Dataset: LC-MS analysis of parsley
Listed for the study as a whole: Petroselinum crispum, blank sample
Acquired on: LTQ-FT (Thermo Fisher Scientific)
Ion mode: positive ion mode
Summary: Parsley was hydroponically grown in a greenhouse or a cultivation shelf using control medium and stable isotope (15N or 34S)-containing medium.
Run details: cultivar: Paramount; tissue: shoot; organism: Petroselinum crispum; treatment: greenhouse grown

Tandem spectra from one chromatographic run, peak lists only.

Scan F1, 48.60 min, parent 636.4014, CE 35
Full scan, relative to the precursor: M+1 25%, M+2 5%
(189.1638 7) / (191.0136 57) /
(220.8070 3) / (234.9788 50) /
(265.0426 4) / (278.9508 37) /
(283.1492 4) / (297.0589 5) /
(323.1031 23) / (341.1525 4) /
(365.1201 7) / (366.8402 16) /
(371.1539 6) / (381.0623 12) /
(398.6597 4) / (410.9645 17) /
(455.0413 19) / (469.2068 5) /
(487.0353 4) / (531.0381 3) /
(573.0667 100) / (618.6934 7)

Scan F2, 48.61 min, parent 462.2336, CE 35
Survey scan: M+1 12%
(408.6143 34) / (418.5293 39) /
(435.6442 64) / (444.4380 100) /
(445.3474 29)

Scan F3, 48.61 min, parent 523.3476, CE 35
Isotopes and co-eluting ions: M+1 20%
(269.2918 12) / (271.1559 5) /
(272.1931 60) / (273.2241 100) /
(274.2078 39) / (275.0243 38) /
(298.7128 27) / (317.2342 6) /
(421.3417 12) / (434.9595 52) /
(437.2300 35) / (467.4761 16) /
(477.1137 12) / (478.5083 6) /
(496.7105 11) / (505.2350 37) /
(506.1090 14)

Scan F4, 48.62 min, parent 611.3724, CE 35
(190.9459 3) / (192.1514 6) /
(193.1034 7) / (235.0252 4) /
(236.1236 8) / (236.9834 9) /
(238.0019 6) / (279.8265 3) /
(280.9400 6) / (287.1473 4) /
(324.3022 4) / (325.0640 3) /
(369.0109 6) / (370.1124 7) /
(412.0422 3) / (413.3510 3) /
(456.0382 4) / (573.7678 3) /
(575.4095 17) / (576.1887 100)

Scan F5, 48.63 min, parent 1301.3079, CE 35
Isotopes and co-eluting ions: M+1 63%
(1283.5264 100)

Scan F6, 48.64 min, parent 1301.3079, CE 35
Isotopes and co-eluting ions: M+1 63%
(518.9134 39) / (651.2273 100) /
(977.1560 20) / (1246.9857 56) /
(1269.5715 26) / (1283.6198 32)

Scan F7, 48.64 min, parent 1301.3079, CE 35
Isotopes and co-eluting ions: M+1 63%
(905.4628 23) / (941.4719 12) /
(1140.3176 28) / (1264.9712 100)

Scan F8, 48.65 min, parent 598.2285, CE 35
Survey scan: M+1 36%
(252.1051 15) / (253.1555 8) /
(270.0970 12) / (271.1791 7) /
(416.1884 10) / (417.2532 32) /
(434.2518 41) / (435.2036 100) /
(452.1768 7) / (453.1918 15) /
(456.1553 4) / (555.3185 7)

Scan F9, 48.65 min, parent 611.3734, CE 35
(191.0772 4) / (193.0909 6) /
(234.8054 4) / (235.8494 4) /
(236.9548 7) / (238.0528 6) /
(281.1243 5) / (287.1074 14) /
(325.0130 3) / (369.9705 7) /
(414.1014 5) / (533.9593 4) /
(574.1710 3) / (576.0170 100)

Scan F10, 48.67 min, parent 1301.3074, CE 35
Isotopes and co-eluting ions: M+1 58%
(397.3263 100) / (463.2341 19) /
(651.0054 79) / (651.7429 37) /
(917.4207 13) / (1126.8572 37) /
(1282.9419 21)

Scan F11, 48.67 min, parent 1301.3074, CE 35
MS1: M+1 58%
(567.6980 58) / (1169.5007 100) /
(1284.2698 20)

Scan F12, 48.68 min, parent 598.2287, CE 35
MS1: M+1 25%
(210.1336 4) / (252.1746 19) /
(268.8095 4) / (270.2258 14) /
(351.1798 6) / (393.3122 7) /
(408.2513 18) / (417.3221 25) /
(434.2352 39) / (435.3229 100) /
(452.2470 5) / (453.2725 52) /
(455.4745 13) / (456.3190 3) /
(527.5436 6) / (537.3298 6) /
(555.3585 22) / (581.2360 28) /
(582.3118 3)

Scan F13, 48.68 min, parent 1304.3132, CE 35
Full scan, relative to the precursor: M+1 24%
(605.7028 64) / (1141.3051 100)

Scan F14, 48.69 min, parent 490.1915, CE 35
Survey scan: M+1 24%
(158.9229 55) / (310.1688 55) /
(416.0567 100) / (444.4699 45) /
(472.3277 83)

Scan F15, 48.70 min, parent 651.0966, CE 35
(271.0985 100) / (433.1497 5) /
(519.1038 59) / (565.0414 6)

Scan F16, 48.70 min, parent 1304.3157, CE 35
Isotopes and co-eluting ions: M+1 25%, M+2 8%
(814.3646 45) / (850.1821 46) /
(870.4335 100)

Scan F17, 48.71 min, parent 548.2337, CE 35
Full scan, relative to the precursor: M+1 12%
(177.9834 21) / (206.9833 8) /
(231.0777 27) / (250.1388 12) /
(258.0285 14) / (279.1702 9) /
(296.8599 14) / (325.2812 24) /
(356.1055 25) / (365.3574 10) /
(366.8790 9) / (386.4409 8) /
(411.3833 15) / (418.3360 10) /
(423.4633 9) / (440.1967 14) /
(452.9053 30) / (466.6865 65) /
(485.3017 19) / (486.4142 100) /
(500.6804 8) / (502.5503 25) /
(503.3896 17) / (512.2283 10) /
(515.8183 21) / (529.0789 16) /
(530.4139 54) / (531.1281 47)

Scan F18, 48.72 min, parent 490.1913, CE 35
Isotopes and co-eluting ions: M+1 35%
(218.2392 12) / (257.1338 15) /
(258.8292 16) / (322.3948 13) /
(372.2824 27) / (373.9013 9) /
(401.4203 20) / (412.2254 20) /
(436.0092 32) / (454.0585 100) /
(462.5183 61) / (463.4449 24) /
(471.9853 87) / (473.5594 37)

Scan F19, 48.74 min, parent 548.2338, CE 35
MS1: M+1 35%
(175.9993 34) / (205.1051 16) /
(207.1816 22) / (217.1406 21) /
(235.0359 36) / (251.2793 16) /
(279.1126 21) / (301.0587 100) /
(318.3322 17) / (341.0887 33) /
(348.0872 15) / (354.8914 16) /
(356.3288 20) / (367.1867 22) /
(382.3198 19) / (385.3055 39) /
(400.3107 24) / (429.2079 20) /
(457.8826 16) / (474.0926 18) /
(481.1575 35) / (486.3558 25) /
(487.1844 22) / (512.3433 37) /
(516.0797 55) / (519.9561 23) /
(530.4177 69) / (531.2592 38)

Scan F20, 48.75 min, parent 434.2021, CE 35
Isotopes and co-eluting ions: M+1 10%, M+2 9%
(147.1603 4) / (252.1330 6) /
(271.0805 66) / (271.9360 100) /
(313.2612 5) / (319.8872 8) /
(325.9574 13) / (339.4082 7) /
(376.3621 9) / (416.2923 52) /
(417.5050 8) / (420.2201 20)

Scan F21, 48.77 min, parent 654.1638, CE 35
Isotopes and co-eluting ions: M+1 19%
(271.0226 78) / (272.0594 100) /
(273.0887 66) / (274.1321 35) /
(434.1889 5) / (436.1807 5) /
(476.1538 3) / (478.1386 5) /
(504.1151 4) / (519.1321 5) /
(520.1420 28) / (521.3543 42) /
(522.1456 91) / (566.0747 3) /
(567.2569 4) / (568.1280 12)

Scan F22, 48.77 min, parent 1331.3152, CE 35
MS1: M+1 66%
(1077.6755 90) / (1302.7463 42) /
(1312.8231 100)

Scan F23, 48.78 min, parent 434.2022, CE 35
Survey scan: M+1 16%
(188.1430 7) / (252.1790 9) /
(271.0950 12) / (272.0586 100) /
(281.0465 7) / (288.1896 8) /
(305.3029 13) / (325.1750 16) /
(346.2973 27) / (354.7733 9) /
(378.0330 14) / (390.3046 9) /
(392.4628 32) / (399.3436 41) /
(402.2765 15) / (405.2246 10) /
(406.2160 7) / (416.3152 35) /
(417.1374 9) / (420.4619 8)

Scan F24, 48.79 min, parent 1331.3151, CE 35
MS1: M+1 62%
(555.3738 100) / (1018.6868 89)

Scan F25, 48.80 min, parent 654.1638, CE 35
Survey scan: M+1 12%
(271.0675 70) / (272.0903 100) /
(273.0455 59) / (274.1547 34) /
(436.1200 5) / (478.2081 6) /
(519.2385 7) / (520.1458 23) /
(521.1516 38) / (522.1110 78) /
(567.1070 4) / (568.1096 8)

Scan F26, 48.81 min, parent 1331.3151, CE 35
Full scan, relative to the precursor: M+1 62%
(1243.2317 100)

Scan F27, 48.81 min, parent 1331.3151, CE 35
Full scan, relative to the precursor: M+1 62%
(506.3941 100) / (979.1793 84) /
(1215.2034 47)

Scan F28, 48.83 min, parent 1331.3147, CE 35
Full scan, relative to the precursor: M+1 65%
(1203.5723 100) / (1288.7107 75)

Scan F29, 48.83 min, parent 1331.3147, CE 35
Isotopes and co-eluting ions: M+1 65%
(1063.2538 29) / (1112.2440 40) /
(1254.2859 100)

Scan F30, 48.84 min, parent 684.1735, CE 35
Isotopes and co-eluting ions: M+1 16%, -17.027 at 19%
(259.0911 4) / (286.0989 8) /
(287.1023 9) / (288.0966 8) /
(289.1400 4) / (301.1562 80) /
(302.1337 100) / (303.0862 67) /
(304.0995 44) / (465.1720 4) /
(466.0845 4) / (508.1600 5) /
(549.2045 7) / (550.1304 20) /
(551.1382 26) / (552.2057 90) /
(597.0533 4) / (598.0891 16)

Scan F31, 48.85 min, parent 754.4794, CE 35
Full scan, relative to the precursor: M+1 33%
(265.0703 4) / (309.1360 3) /
(353.1391 4) / (397.0191 3) /
(737.1578 100)

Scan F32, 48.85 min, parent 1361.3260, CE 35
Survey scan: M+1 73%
(637.8618 96) / (710.6090 50) /
(1095.4419 100) / (1274.9952 45)

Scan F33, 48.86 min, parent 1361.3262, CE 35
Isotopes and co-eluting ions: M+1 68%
(656.9329 68) / (921.2976 100) /
(944.5460 87) / (1229.5107 41) /
(1275.3374 72)

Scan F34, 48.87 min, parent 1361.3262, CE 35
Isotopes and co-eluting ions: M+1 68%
(797.5181 36) / (1230.5259 49) /
(1344.0980 100)

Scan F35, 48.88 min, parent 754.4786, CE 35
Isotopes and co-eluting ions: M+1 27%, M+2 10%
(265.0646 4) / (309.1030 4) /
(353.1865 4) / (693.2549 4) /
(737.1364 100)

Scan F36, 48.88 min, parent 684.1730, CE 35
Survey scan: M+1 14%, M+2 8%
(258.0485 3) / (259.1384 4) /
(286.0941 11) / (287.1355 11) /
(288.0087 7) / (289.1331 4) /
(301.1776 95) / (302.1359 100) /
(303.0804 76) / (304.1197 41) /
(464.1656 6) / (465.1099 6) /
(466.1161 4) / (507.0589 4) /
(508.0455 5) / (549.3010 8) /
(550.0909 21) / (551.1486 54) /
(552.1902 62) / (597.1389 9) /
(598.1348 12) / (640.0623 3)

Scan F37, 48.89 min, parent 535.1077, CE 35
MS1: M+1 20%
(287.1675 100) / (449.1146 8) /
(491.1926 5) / (516.7404 3) /
(517.3619 17)

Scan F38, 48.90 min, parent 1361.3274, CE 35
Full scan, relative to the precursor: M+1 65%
(1301.4683 32) / (1318.2371 100)

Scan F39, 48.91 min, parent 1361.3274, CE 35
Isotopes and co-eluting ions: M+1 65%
(510.5768 85) / (1101.1451 81) /
(1277.2584 100) / (1330.5103 29)

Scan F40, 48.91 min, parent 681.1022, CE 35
(286.0983 9) / (301.0995 100) /
(463.0472 5) / (505.1072 4) /
(549.0527 45) / (595.0914 7)

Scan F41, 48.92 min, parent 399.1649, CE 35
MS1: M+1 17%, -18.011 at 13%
(127.1025 33) / (144.9859 10) /
(147.0785 36) / (149.1253 16) /
(151.1353 32) / (162.9163 17) /
(188.8630 12) / (193.0354 10) /
(213.2044 42) / (217.1167 14) /
(231.2628 14) / (235.1204 37) /
(240.9655 14) / (249.1684 27) /
(258.9338 45) / (276.9597 38) /
(313.3915 10) / (317.0450 16) /
(319.2257 12) / (334.0542 26) /
(335.2466 17) / (339.3068 10) /
(345.3107 11) / (353.1160 26) /
(355.1552 12) / (363.3986 39) /
(371.4336 15) / (381.1936 100)

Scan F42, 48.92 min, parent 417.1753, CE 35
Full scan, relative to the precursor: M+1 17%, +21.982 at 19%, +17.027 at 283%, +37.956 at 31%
(134.1633 10) / (134.9658 9) /
(146.9942 6) / (166.8899 20) /
(168.8257 10) / (172.8300 19) /
(181.0461 8) / (221.9550 9) /
(235.1147 16) / (242.0852 17) /
(250.8156 5) / (252.7511 5) /
(265.1907 8) / (283.2646 8) /
(297.1071 15) / (306.9039 37) /
(309.1668 8) / (363.4347 18) /
(367.2769 28) / (373.0114 67) /
(378.7981 9) / (387.1891 100) /
(389.4305 9) / (399.3464 31) /
(402.3487 10)

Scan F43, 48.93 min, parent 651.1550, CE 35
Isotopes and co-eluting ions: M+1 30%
(271.0332 100) / (433.1422 5) /
(475.1520 3) / (519.1451 57) /
(565.0928 6)

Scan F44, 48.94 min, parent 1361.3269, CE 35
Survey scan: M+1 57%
(877.5172 24) / (1344.5687 100) /
(1345.7362 44)

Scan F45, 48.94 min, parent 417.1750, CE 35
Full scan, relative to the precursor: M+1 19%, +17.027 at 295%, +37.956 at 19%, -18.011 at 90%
(167.0007 56) / (172.1602 20) /
(180.9850 13) / (182.0471 17) /
(192.0655 12) / (213.0724 15) /
(225.0003 7) / (233.0523 14) /
(235.0350 15) / (245.1568 5) /
(255.0061 10) / (296.9436 11) /
(299.9869 22) / (313.3536 13) /
(323.1432 6) / (344.3934 7) /
(353.2690 10) / (357.1974 7) /
(358.2383 12) / (359.2116 11) /
(373.3862 42) / (374.3610 6) /
(385.4053 13) / (387.3131 100) /
(388.1606 19) / (389.1049 9) /
(399.2597 80) / (401.3300 15)

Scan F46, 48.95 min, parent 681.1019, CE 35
(286.0741 9) / (301.0894 100) /
(463.1594 5) / (505.1656 4) /
(549.1389 44) / (595.1120 7)

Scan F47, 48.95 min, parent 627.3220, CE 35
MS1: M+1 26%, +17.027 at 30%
(303.4094 100) / (473.2869 52) /
(495.1432 80)

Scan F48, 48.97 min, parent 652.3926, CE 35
(271.0074 99) / (272.0773 100) /
(434.1399 8) / (476.2124 5) /
(519.2283 28) / (520.1682 90) /
(566.1546 10) / (616.9943 13)

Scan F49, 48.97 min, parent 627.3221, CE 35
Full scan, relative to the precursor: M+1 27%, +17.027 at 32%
(445.2817 66) / (446.2931 100) /
(459.2388 55) / (571.3348 64) /
(583.1555 100) / (584.3008 89) /
(595.3366 74) / (609.4659 64) /
(611.8932 76)

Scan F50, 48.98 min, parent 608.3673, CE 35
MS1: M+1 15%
(235.0969 46) / (255.2446 37) /
(367.0107 100) / (434.4183 8) /
(473.9754 13) / (481.5361 23) /
(494.1617 13) / (547.3464 16) /
(562.1709 16) / (573.4304 87) /
(585.7453 66) / (591.1244 24)

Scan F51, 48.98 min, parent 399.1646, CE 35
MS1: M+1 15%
(126.9340 21) / (133.0689 17) /
(145.1391 21) / (149.1096 9) /
(151.1442 12) / (162.9792 12) /
(165.1937 17) / (172.9223 38) /
(185.0153 17) / (186.9220 14) /
(193.1415 17) / (198.9740 8) /
(213.1236 10) / (216.9003 16) /
(231.0301 88) / (241.1508 46) /
(249.1437 14) / (258.9911 48) /
(276.9093 100) / (313.2620 38) /
(335.0192 34) / (337.2419 31) /
(342.8833 16) / (345.1101 12) /
(353.0059 30) / (363.0659 31) /
(381.0721 73) / (385.1594 8)
